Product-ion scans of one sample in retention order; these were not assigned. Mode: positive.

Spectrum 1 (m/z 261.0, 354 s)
mass:135.9 | h:999; mass:146.7 | h:88; mass:154.9 | h:153; mass:197.0 | h:471; mass:215.9 | h:72; mass:232.4 | h:132; mass:233.0 | h:473; mass:243.1 | h:89
mass:243.9 | h:91; mass:251.9 | h:128

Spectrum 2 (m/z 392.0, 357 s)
mass:148.3 | h:23; mass:149.0 | h:999; mass:150.0 | h:58; mass:166.1 | h:73; mass:166.8 | h:430; mass:260.5 | h:131; mass:277.9 | h:37; mass:278.7 | h:735
mass:279.8 | h:70; mass:347.5 | h:34

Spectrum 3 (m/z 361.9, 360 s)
mass:243.9 | h:209; mass:244.9 | h:230; mass:246.0 | h:995; mass:264.1 | h:153; mass:287.9 | h:147; mass:294.0 | h:152; mass:311.6 | h:112; mass:316.0 | h:237
mass:332.6 | h:999; mass:362.2 | h:117

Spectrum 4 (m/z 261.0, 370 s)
mass:135.9 | h:999; mass:147.1 | h:110; mass:155.0 | h:139; mass:188.9 | h:105; mass:196.9 | h:290; mass:226.8 | h:98; mass:232.2 | h:98; mass:233.0 | h:604
mass:243.0 | h:201; mass:252.6 | h:105

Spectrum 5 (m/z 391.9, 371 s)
mass:112.5 | h:43; mass:149.0 | h:999; mass:150.1 | h:58; mass:166.8 | h:443; mass:259.7 | h:33; mass:260.5 | h:92; mass:278.0 | h:33; mass:278.7 | h:623
mass:279.8 | h:42; mass:374.0 | h:61

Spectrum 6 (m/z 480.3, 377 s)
mass:283.8 | h:155; mass:331.2 | h:115; mass:333.0 | h:174; mass:353.1 | h:116; mass:396.3 | h:121; mass:416.8 | h:134; mass:423.1 | h:229; mass:453.5 | h:241
mass:463.1 | h:999; mass:466.6 | h:183

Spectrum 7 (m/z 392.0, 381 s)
mass:112.7 | h:44; mass:149.0 | h:999; mass:150.0 | h:94; mass:165.6 | h:29; mass:166.7 | h:522; mass:167.9 | h:33; mass:260.3 | h:245; mass:277.3 | h:35
mass:278.8 | h:537; mass:279.7 | h:58

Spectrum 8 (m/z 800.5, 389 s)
mass:557.6 | h:490; mass:566.7 | h:558; mass:596.5 | h:120; mass:635.8 | h:469; mass:665.8 | h:309; mass:704.5 | h:260; mass:708.5 | h:999; mass:709.1 | h:119
mass:783.4 | h:44

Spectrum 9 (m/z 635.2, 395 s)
mass:210.8 | h:44; mass:314.0 | h:217; mass:390.9 | h:47; mass:427.0 | h:295; mass:427.6 | h:75; mass:487.8 | h:51; mass:588.9 | h:71; mass:599.0 | h:112
mass:614.2 | h:42; mass:617.1 | h:999

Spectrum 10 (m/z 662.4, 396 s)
mass:246.6 | h:390; mass:285.4 | h:304; mass:352.4 | h:390; mass:473.9 | h:172; mass:491.2 | h:123; mass:504.9 | h:999; mass:529.9 | h:285; mass:577.2 | h:151
mass:616.3 | h:277; mass:632.5 | h:165

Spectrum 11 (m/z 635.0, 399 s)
mass:292.0 | h:306; mass:314.1 | h:409; mass:363.9 | h:123; mass:419.0 | h:145; mass:426.9 | h:171; mass:487.9 | h:114; mass:561.1 | h:173; mass:563.6 | h:312
mass:599.0 | h:157; mass:617.2 | h:999

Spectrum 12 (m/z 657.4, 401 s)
mass:489.0 | h:182; mass:556.2 | h:999; mass:557.2 | h:231; mass:593.4 | h:121; mass:595.1 | h:274; mass:613.1 | h:101; mass:614.0 | h:73; mass:639.2 | h:450
mass:640.1 | h:116; mass:657.2 | h:660

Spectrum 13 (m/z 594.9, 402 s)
mass:315.8 | h:189; mass:359.4 | h:187; mass:435.0 | h:999; mass:452.7 | h:228; mass:498.1 | h:556; mass:536.0 | h:188; mass:551.3 | h:270; mass:576.0 | h:178
mass:577.1 | h:292; mass:578.2 | h:193

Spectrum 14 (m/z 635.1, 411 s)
mass:296.0 | h:112; mass:314.0 | h:677; mass:391.2 | h:35; mass:409.4 | h:26; mass:419.0 | h:116; mass:427.0 | h:269; mass:598.8 | h:27; mass:616.5 | h:164
mass:617.2 | h:999; mass:635.3 | h:69

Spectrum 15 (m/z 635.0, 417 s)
mass:276.0 | h:89; mass:291.6 | h:212; mass:314.0 | h:549; mass:426.9 | h:486; mass:491.1 | h:81; mass:520.4 | h:111; mass:599.0 | h:165; mass:617.2 | h:999
mass:625.6 | h:193; mass:628.3 | h:91

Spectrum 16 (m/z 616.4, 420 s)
mass:193.0 | h:456; mass:332.5 | h:161; mass:357.2 | h:89; mass:479.2 | h:133; mass:498.4 | h:341; mass:528.3 | h:90; mass:552.1 | h:364; mass:554.3 | h:166
mass:562.1 | h:144; mass:598.2 | h:999

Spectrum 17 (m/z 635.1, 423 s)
mass:292.0 | h:100; mass:295.9 | h:111; mass:314.0 | h:635; mass:419.0 | h:86; mass:427.1 | h:98; mass:488.0 | h:124; mass:520.0 | h:76; mass:535.1 | h:169
mass:544.2 | h:72; mass:617.0 | h:999

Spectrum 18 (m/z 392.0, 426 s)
mass:149.0 | h:999; mass:150.2 | h:26; mass:166.7 | h:523; mass:167.9 | h:44; mass:259.8 | h:66; mass:260.5 | h:150; mass:261.5 | h:26; mass:278.7 | h:586
mass:279.8 | h:54; mass:374.7 | h:31

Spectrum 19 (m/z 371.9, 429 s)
mass:200.8 | h:140; mass:228.7 | h:359; mass:256.9 | h:999; mass:274.9 | h:50; mass:319.1 | h:94; mass:342.5 | h:43; mass:355.2 | h:111; mass:360.2 | h:44
mass:362.5 | h:97; mass:372.3 | h:125

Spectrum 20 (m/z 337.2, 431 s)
mass:259.2 | h:200; mass:268.2 | h:182; mass:286.7 | h:160; mass:292.0 | h:195; mass:306.1 | h:905; mass:313.4 | h:135; mass:315.1 | h:999; mass:316.0 | h:196
mass:321.4 | h:215; mass:328.1 | h:249

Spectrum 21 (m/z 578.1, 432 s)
mass:332.8 | h:445; mass:363.2 | h:979; mass:367.0 | h:288; mass:419.9 | h:999; mass:437.4 | h:400; mass:452.3 | h:590; mass:514.8 | h:288; mass:531.9 | h:519
mass:559.0 | h:287; mass:574.5 | h:370

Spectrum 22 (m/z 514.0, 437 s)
mass:388.1 | h:455; mass:399.1 | h:327; mass:422.6 | h:458; mass:435.5 | h:424; mass:440.8 | h:687; mass:481.6 | h:999; mass:483.2 | h:859; mass:494.9 | h:427
mass:496.4 | h:640; mass:498.3 | h:554

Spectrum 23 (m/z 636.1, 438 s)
mass:297.1 | h:294; mass:314.0 | h:371; mass:314.9 | h:184; mass:321.5 | h:336; mass:391.0 | h:243; mass:471.0 | h:268; mass:480.1 | h:189; mass:613.6 | h:293
mass:617.3 | h:503; mass:618.2 | h:999

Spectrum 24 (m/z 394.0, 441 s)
mass:150.0 | h:434; mass:235.1 | h:543; mass:339.6 | h:705; mass:349.0 | h:639; mass:366.2 | h:705; mass:374.9 | h:566; mass:376.0 | h:999; mass:376.9 | h:320
mass:384.1 | h:405; mass:385.4 | h:537

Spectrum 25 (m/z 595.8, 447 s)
mass:306.0 | h:182; mass:435.1 | h:484; mass:436.6 | h:438; mass:453.3 | h:196; mass:463.0 | h:999; mass:480.2 | h:204; mass:482.8 | h:308; mass:498.5 | h:792
mass:536.1 | h:170; mass:578.3 | h:373

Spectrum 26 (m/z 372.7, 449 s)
mass:200.9 | h:41; mass:228.5 | h:225; mass:229.1 | h:85; mass:230.0 | h:56; mass:256.9 | h:999; mass:258.0 | h:36; mass:291.3 | h:41; mass:302.1 | h:102
mass:336.9 | h:36; mass:356.0 | h:72

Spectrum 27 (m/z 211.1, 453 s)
mass:69.9 | h:203; mass:85.8 | h:57; mass:127.0 | h:73; mass:138.0 | h:61; mass:154.9 | h:158; mass:165.9 | h:48; mass:182.9 | h:999; mass:184.0 | h:28
mass:194.1 | h:180; mass:211.0 | h:81

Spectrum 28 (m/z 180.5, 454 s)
mass:83.4 | h:86; mass:105.8 | h:55; mass:110.8 | h:184; mass:134.5 | h:43; mass:147.8 | h:223; mass:153.7 | h:134; mass:157.6 | h:129; mass:162.0 | h:262
mass:162.7 | h:999; mass:180.6 | h:180

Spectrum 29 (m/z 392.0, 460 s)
mass:112.5 | h:52; mass:149.0 | h:999; mass:149.9 | h:61; mass:166.7 | h:445; mass:260.4 | h:194; mass:278.0 | h:75; mass:278.8 | h:498; mass:279.8 | h:88
mass:284.9 | h:61; mass:373.7 | h:61

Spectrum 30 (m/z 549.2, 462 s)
mass:387.1 | h:507; mass:396.1 | h:792; mass:401.9 | h:494; mass:469.1 | h:693; mass:488.0 | h:659; mass:504.1 | h:508; mass:513.3 | h:999; mass:540.5 | h:470
mass:542.2 | h:898; mass:549.5 | h:568

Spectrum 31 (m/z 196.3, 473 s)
mass:123.4 | h:29; mass:135.4 | h:30; mass:162.4 | h:24; mass:163.7 | h:999; mass:178.5 | h:43; mass:181.3 | h:562

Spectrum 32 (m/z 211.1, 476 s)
mass:69.8 | h:339; mass:127.0 | h:114; mass:137.9 | h:54; mass:149.0 | h:61; mass:154.9 | h:68; mass:166.9 | h:76; mass:182.1 | h:56; mass:182.9 | h:999
mass:194.1 | h:195; mass:211.0 | h:163

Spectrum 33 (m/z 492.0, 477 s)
mass:248.8 | h:136; mass:266.7 | h:528; mass:267.6 | h:113; mass:284.3 | h:69; mass:352.0 | h:69; mass:376.1 | h:81; mass:377.2 | h:66; mass:378.7 | h:999
mass:379.8 | h:118; mass:397.0 | h:66

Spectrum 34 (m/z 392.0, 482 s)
mass:112.5 | h:23; mass:149.0 | h:999; mass:150.2 | h:29; mass:166.7 | h:607; mass:259.9 | h:63; mass:260.6 | h:112; mass:278.0 | h:57; mass:278.8 | h:518
mass:279.8 | h:22

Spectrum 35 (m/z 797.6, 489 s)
mass:256.4 | h:574; mass:468.2 | h:378; mass:537.0 | h:546; mass:657.0 | h:736; mass:680.1 | h:403; mass:722.6 | h:686; mass:744.1 | h:478; mass:750.5 | h:500
mass:774.8 | h:999; mass:777.6 | h:456

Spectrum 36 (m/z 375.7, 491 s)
mass:110.0 | h:368; mass:217.0 | h:318; mass:290.9 | h:276; mass:329.3 | h:999; mass:331.0 | h:645; mass:340.2 | h:592; mass:348.9 | h:253; mass:357.9 | h:237
mass:361.4 | h:474; mass:366.2 | h:732

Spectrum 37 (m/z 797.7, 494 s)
mass:353.0 | h:363; mass:471.0 | h:366; mass:515.8 | h:884; mass:607.8 | h:453; mass:610.1 | h:629; mass:652.2 | h:344; mass:717.1 | h:999; mass:744.0 | h:997
mass:777.3 | h:479; mass:780.1 | h:678

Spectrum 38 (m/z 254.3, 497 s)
mass:190.3 | h:48; mass:194.0 | h:962; mass:195.1 | h:999; mass:196.1 | h:182; mass:212.0 | h:112; mass:214.1 | h:118; mass:217.9 | h:60; mass:237.0 | h:572
mass:238.0 | h:59; mass:254.1 | h:241

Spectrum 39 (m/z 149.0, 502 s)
mass:71.8 | h:172; mass:107.3 | h:98; mass:116.6 | h:903; mass:129.9 | h:199; mass:134.5 | h:999

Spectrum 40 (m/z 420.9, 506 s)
mass:240.0 | h:365; mass:250.3 | h:320; mass:301.8 | h:558; mass:303.0 | h:502; mass:306.1 | h:482; mass:343.0 | h:322; mass:358.0 | h:368; mass:372.4 | h:515
mass:375.0 | h:999; mass:389.7 | h:534

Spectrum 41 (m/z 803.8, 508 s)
mass:356.5 | h:208; mass:412.9 | h:999; mass:541.1 | h:128; mass:641.0 | h:218; mass:697.7 | h:109; mass:737.7 | h:167; mass:740.4 | h:155; mass:758.6 | h:271
mass:771.1 | h:507; mass:786.3 | h:386

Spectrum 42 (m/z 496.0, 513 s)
mass:219.0 | h:108; mass:265.9 | h:179; mass:328.1 | h:102; mass:336.4 | h:97; mass:351.0 | h:999; mass:373.4 | h:106; mass:378.9 | h:606; mass:449.9 | h:408
mass:477.4 | h:130; mass:478.1 | h:95

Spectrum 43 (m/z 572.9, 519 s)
mass:300.5 | h:238; mass:317.5 | h:31; mass:318.6 | h:53; mass:328.9 | h:999; mass:345.2 | h:44; mass:346.3 | h:247; mass:360.3 | h:97; mass:527.0 | h:726
mass:554.2 | h:21; mass:555.4 | h:21

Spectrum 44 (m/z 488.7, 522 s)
mass:217.8 | h:164; mass:371.9 | h:95; mass:382.9 | h:111; mass:415.6 | h:99; mass:435.6 | h:219; mass:442.1 | h:95; mass:456.1 | h:164; mass:459.8 | h:181
mass:460.7 | h:999; mass:469.6 | h:164

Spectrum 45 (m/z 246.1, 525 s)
mass:69.8 | h:527; mass:70.8 | h:63; mass:120.0 | h:902; mass:120.9 | h:110; mass:172.8 | h:22; mass:188.7 | h:58; mass:199.8 | h:121; mass:200.8 | h:44
mass:216.9 | h:999; mass:217.9 | h:184

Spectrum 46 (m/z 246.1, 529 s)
mass:69.9 | h:324; mass:71.0 | h:51; mass:120.0 | h:898; mass:120.9 | h:172; mass:199.6 | h:130; mass:216.9 | h:999; mass:217.9 | h:123

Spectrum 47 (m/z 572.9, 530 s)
mass:300.6 | h:153; mass:318.5 | h:31; mass:328.9 | h:999; mass:332.6 | h:23; mass:342.2 | h:24; mass:345.6 | h:94; mass:346.5 | h:252; mass:360.5 | h:66
mass:444.4 | h:25; mass:527.0 | h:866

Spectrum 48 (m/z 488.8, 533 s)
mass:244.9 | h:676; mass:283.1 | h:368; mass:315.5 | h:289; mass:352.7 | h:392; mass:360.9 | h:999; mass:372.9 | h:449; mass:443.1 | h:263; mass:452.0 | h:208
mass:456.8 | h:227; mass:470.1 | h:451

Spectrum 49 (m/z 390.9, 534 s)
mass:149.0 | h:999; mass:166.8 | h:470; mass:260.5 | h:175; mass:278.7 | h:677; mass:328.9 | h:21; mass:345.8 | h:27

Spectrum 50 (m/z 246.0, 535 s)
mass:69.8 | h:341; mass:120.0 | h:904; mass:121.0 | h:143; mass:199.7 | h:119; mass:216.8 | h:999; mass:217.9 | h:189

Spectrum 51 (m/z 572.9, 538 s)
mass:300.5 | h:195; mass:317.9 | h:38; mass:318.5 | h:47; mass:328.9 | h:999; mass:331.9 | h:36; mass:345.4 | h:101; mass:346.3 | h:523; mass:359.6 | h:35
mass:360.3 | h:89; mass:527.1 | h:999

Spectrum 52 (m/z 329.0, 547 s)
mass:212.9 | h:44; mass:264.7 | h:22; mass:283.1 | h:56; mass:299.8 | h:137; mass:300.6 | h:999; mass:314.7 | h:122; mass:318.0 | h:198; mass:318.7 | h:170

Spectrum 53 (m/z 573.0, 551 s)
mass:239.9 | h:61; mass:299.9 | h:125; mass:300.6 | h:161; mass:301.9 | h:58; mass:328.9 | h:999; mass:346.0 | h:98; mass:346.7 | h:66; mass:359.9 | h:81
mass:435.2 | h:59; mass:527.0 | h:668

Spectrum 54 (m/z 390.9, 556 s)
mass:112.7 | h:67; mass:149.0 | h:999; mass:166.7 | h:461; mass:259.9 | h:130; mass:260.7 | h:83; mass:278.7 | h:616; mass:310.0 | h:52; mass:328.9 | h:28
mass:346.2 | h:26; mass:374.0 | h:26

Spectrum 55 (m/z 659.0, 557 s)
mass:491.2 | h:999; mass:495.7 | h:422; mass:544.2 | h:608; mass:561.4 | h:604; mass:578.7 | h:456; mass:599.1 | h:591; mass:613.7 | h:815; mass:623.0 | h:656
mass:640.3 | h:460; mass:641.1 | h:924

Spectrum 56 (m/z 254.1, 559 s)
mass:184.9 | h:85; mass:194.0 | h:862; mass:195.1 | h:999; mass:196.1 | h:83; mass:208.9 | h:102; mass:212.0 | h:208; mass:218.0 | h:63; mass:220.5 | h:49
mass:236.1 | h:76; mass:237.1 | h:361

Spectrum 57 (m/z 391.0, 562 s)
mass:112.6 | h:24; mass:149.0 | h:999; mass:166.1 | h:23; mass:166.7 | h:530; mass:260.4 | h:140; mass:278.0 | h:64; mass:278.7 | h:539; mass:329.0 | h:24
mass:340.8 | h:26; mass:374.1 | h:24

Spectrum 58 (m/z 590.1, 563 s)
mass:207.2 | h:253; mass:254.1 | h:181; mass:300.7 | h:347; mass:345.9 | h:193; mass:363.3 | h:149; mass:376.7 | h:151; mass:422.8 | h:187; mass:474.3 | h:999
mass:475.0 | h:132; mass:557.8 | h:169

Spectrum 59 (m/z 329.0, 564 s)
mass:116.0 | h:39; mass:213.5 | h:36; mass:272.2 | h:52; mass:281.9 | h:37; mass:283.0 | h:93; mass:284.0 | h:75; mass:300.5 | h:999; mass:314.6 | h:177
mass:317.9 | h:160; mass:318.6 | h:192

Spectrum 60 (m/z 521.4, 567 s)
mass:224.6 | h:276; mass:377.9 | h:429; mass:381.4 | h:584; mass:390.6 | h:498; mass:406.0 | h:999; mass:406.9 | h:344; mass:467.1 | h:293; mass:474.9 | h:292
mass:503.0 | h:622; mass:512.4 | h:464

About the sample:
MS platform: LCQ Advantage
This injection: treatment: taurolithocholic acid (TLCA); run type: medium control
Study: Biofilm inhibitor taurolithocholic acid alters colony morphology, specialized metabolism, and virulence of Pseudomonas aeruginosa
Repository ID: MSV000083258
